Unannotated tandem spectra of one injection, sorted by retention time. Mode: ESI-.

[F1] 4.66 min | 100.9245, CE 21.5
83.9293 9
87.0882 9
100.9245 999

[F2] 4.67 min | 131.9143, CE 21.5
99.9243 174
100.9322 56
115.9193 999

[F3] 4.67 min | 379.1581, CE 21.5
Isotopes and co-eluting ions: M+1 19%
64.9050 15
68.0605 15
99.9241 75
115.9191 17
116.9272 89
163.8964 15
328.2564 20
361.1463 19
379.1582 999

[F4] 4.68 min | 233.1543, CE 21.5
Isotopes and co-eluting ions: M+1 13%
51.9233 17
54.6036 17
70.5555 52
70.5597 84
179.9433 19
233.1543 999

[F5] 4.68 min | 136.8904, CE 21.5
78.8990 41
93.0333 66
93.0442 51
96.1022 47
136.8904 999

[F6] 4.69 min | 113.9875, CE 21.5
68.9942 999
69.9976 842
70.9208 130
70.9254 127
78.0320 36
97.9297 297
113.9874 190

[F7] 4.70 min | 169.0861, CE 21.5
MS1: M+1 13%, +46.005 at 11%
125.0959 999
139.0726 87
146.1321 89
159.1378 95
169.0862 363

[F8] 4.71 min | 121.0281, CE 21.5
55.7344 32
59.3438 34
65.3687 31
71.2100 67
71.2137 113
71.2169 40
72.2073 36
89.0069 32
111.6213 31
121.0281 999

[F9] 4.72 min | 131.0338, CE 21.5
87.0438 193
99.9243 865
113.9248 999

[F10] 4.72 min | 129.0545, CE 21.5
52.2867 354
69.2003 397
72.4902 356
78.2024 437
97.2644 955
97.2701 658
99.9246 999
129.0542 403

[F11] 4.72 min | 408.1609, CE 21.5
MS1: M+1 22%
232.8260 243
346.1586 724
364.1712 999
382.1809 899
408.1592 410

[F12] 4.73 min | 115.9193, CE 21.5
70.6624 27
99.9243 104
115.9193 999

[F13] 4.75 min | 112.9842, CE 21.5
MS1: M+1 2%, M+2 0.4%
68.9942 999
112.9842 100

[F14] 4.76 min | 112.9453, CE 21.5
68.9942 999

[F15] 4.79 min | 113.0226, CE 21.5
68.9942 999

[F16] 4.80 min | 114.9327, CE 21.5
63.9241 23
68.9941 190
97.9297 87
99.9243 736
114.9327 999

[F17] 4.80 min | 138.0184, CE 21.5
69.9628 82
70.8884 520
110.0765 91
138.0185 999

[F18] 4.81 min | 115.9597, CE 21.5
99.9243 999
115.9593 55

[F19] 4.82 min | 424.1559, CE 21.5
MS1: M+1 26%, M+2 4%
53.9215 22
70.9288 141
72.9868 22
99.9243 720
100.9320 232
103.8483 24
115.9193 466
116.9269 47
144.9222 513
185.9090 23
194.0859 21
366.8186 25
379.1581 999

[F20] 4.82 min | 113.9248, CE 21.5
58.9757 19
68.9942 450
69.9976 360
97.9299 95
113.9248 999

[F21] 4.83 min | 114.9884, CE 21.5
68.9942 138
97.9299 100
99.9242 999

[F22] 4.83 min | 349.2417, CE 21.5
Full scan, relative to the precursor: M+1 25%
57.9915 37
61.8928 29
72.9267 32
349.2418 999

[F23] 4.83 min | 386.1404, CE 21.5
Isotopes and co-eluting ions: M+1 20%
53.9721 163
99.9243 797
100.9322 184
101.9974 178
115.9193 279
134.0858 181
144.9220 235
241.8592 156
290.0384 167
339.2527 160
341.1420 999

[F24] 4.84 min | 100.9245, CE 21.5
62.9773 10
83.9294 12
100.9245 999

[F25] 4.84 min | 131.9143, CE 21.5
99.9243 215
100.9321 57
115.9193 999

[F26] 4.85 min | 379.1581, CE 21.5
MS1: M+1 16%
56.9945 11
99.9244 64
115.9188 22
116.9272 96
139.1114 12
335.1699 15
361.1472 32
367.7991 14
379.1581 999

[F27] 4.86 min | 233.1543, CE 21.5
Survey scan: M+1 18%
64.9775 19
71.9106 18
206.1116 18
233.1542 999

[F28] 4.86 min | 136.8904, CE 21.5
74.9931 27
93.0330 72
93.0445 30
136.8905 999

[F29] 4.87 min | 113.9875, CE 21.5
68.9942 999
69.9976 871
88.9148 38
97.9299 288
108.9918 42
113.9876 224

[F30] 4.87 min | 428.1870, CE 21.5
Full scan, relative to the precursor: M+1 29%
77.9029 85
99.9243 999
109.8524 94
202.1178 80
346.1165 82
357.2603 91

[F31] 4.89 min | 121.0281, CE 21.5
53.0217 41
79.8743 35
94.0285 40
121.0282 999

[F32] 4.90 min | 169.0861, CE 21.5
71.0483 115
125.0957 999
169.0857 420

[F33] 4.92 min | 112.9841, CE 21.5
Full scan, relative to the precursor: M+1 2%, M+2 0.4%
68.9942 999
69.5990 38
112.9841 101

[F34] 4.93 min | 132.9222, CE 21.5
100.9322 58
115.9193 999
116.9195 40
132.9221 203

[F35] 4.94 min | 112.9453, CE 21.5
68.9942 999

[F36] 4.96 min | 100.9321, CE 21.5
70.5893 15
70.5935 50
100.9321 999

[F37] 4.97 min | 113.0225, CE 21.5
68.9942 999

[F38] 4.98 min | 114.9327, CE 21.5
68.9942 206
97.9300 106
99.9243 811
114.9327 999

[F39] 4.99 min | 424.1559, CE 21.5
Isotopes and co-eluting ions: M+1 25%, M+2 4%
70.9277 67
99.9243 683
100.9321 196
115.9193 395
116.9276 42
144.9221 438
379.1080 30
379.1581 999

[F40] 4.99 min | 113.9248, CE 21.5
68.9942 411
69.9976 397
97.9299 129
113.9248 999

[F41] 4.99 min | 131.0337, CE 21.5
71.0340 561
87.0436 255
99.9242 847
113.9250 999

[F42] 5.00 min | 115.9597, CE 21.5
99.9243 999
115.9576 59

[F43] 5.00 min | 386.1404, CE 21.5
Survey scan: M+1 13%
99.9243 460
100.9323 159
115.9192 276
144.9223 517
201.9123 150
250.8704 141
252.2408 134
341.1414 999

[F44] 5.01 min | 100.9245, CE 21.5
70.8895 57
70.8936 24
100.9245 999

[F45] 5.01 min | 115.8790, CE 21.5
99.9243 999
115.8777 74

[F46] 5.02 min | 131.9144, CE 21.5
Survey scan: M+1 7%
70.5173 98
99.9243 204
100.9321 58
115.9193 999

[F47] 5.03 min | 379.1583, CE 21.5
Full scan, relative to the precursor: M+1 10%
84.0680 26
86.9378 23
91.8840 26
91.9885 26
99.9243 74
116.9273 94
127.1636 27
340.9898 28
379.1583 999

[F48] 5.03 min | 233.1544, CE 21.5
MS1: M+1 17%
56.1239 18
64.2794 17
65.5348 16
67.8084 19
71.2126 72
71.2165 36
98.8270 17
99.3191 17
99.5517 19
135.7410 20
135.8221 18
233.1543 999

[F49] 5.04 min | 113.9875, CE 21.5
68.9943 999
69.9976 774
97.9298 378
113.9876 182

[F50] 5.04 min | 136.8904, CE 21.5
69.0092 29
92.9273 32
93.0445 37
136.8904 999

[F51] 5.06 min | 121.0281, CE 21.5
54.2389 49
58.8428 40
62.3632 55
71.2096 92
71.2134 154
80.8387 43
113.5697 43
121.0282 999

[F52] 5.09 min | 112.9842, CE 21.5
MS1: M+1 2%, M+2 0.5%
68.9942 999
70.4028 25
112.9842 109

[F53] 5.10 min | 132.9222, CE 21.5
100.9319 64
115.9193 999
116.9194 41
132.9221 211

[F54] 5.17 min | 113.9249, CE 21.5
59.0019 13
68.9942 269
69.9975 286
97.9300 91
113.9248 999

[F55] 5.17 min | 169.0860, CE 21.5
69.9840 617
69.9883 452
71.0489 106
85.9255 104
96.0615 86
120.8369 97
125.0959 999
169.0863 465

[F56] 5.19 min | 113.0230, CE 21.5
68.9942 999

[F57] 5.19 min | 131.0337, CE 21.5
70.8890 388
87.0435 257
99.9243 678
113.9248 999
131.0338 114

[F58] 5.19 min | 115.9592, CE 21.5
99.9243 999
115.9598 71

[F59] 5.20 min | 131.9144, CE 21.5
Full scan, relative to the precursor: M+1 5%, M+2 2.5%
99.9242 217
100.9322 62
115.9193 999

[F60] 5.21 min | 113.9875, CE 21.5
63.9317 52
68.9942 999
69.9976 946
97.9297 383
113.9876 190

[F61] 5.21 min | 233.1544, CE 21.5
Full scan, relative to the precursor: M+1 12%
50.7656 17
64.7039 18
71.2114 63
71.2152 39
83.0486 31
84.3923 21
91.3591 16
105.3582 17
140.4999 19
199.5522 17
208.8998 18
233.1543 999

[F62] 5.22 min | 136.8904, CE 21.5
77.9131 22
93.0330 71
93.0442 30
136.8904 999

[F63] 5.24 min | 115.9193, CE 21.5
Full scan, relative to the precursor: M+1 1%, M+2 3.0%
99.9243 99
115.9193 999

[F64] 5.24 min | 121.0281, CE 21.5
55.0088 43
75.9869 43
108.0135 44
121.0282 999

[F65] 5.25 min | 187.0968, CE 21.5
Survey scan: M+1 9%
90.9267 31
97.9299 41
98.9376 45
99.9243 84
99.9396 32
113.9247 142
116.9272 47
123.1137 33
125.0958 366
142.8967 44
142.9281 48
143.8971 55
158.8910 55
159.8929 71
187.0969 999

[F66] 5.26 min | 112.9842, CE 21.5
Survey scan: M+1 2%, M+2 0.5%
68.9942 999
112.9842 100

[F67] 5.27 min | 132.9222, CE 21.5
100.9321 57
115.9193 999
116.9197 45
132.9221 197

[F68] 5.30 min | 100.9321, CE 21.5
83.9290 15
93.9475 9
100.9321 999

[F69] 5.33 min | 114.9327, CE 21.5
57.9270 23
68.9942 117
70.9047 138
82.8765 25
97.9299 81
98.8932 23
99.9242 687
114.9326 999

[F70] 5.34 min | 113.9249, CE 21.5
68.9943 223
69.9976 246
71.0346 84
79.0343 18
97.9298 78
113.9249 999

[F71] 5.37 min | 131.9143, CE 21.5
99.9243 178
100.9322 57
115.9193 999

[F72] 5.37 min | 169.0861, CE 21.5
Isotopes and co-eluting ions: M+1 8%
71.2110 379
71.2150 215
97.2674 122
98.8597 95
125.0957 999
133.2572 94
135.2748 106
169.0861 444

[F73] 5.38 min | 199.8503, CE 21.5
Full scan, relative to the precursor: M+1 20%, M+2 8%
70.0313 87
70.0355 15
99.9246 38
199.8502 999

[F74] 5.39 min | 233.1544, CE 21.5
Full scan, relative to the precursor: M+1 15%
70.9231 37
70.9274 77
85.9258 21
188.9418 23
189.2405 23
233.1543 999

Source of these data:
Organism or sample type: Solanum lycopersicum
Acquired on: Thermo Q Exactive Plus Orbitrap
Study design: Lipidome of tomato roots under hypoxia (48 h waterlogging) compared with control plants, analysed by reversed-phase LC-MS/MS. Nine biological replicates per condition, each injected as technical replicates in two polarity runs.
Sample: material: roots; strain: Moneymaker; method: C30 reversed phase, negative mode; extract: isopropanol/chloroform/methanol lipid extraction; treatment: control (no waterlogging)
Study: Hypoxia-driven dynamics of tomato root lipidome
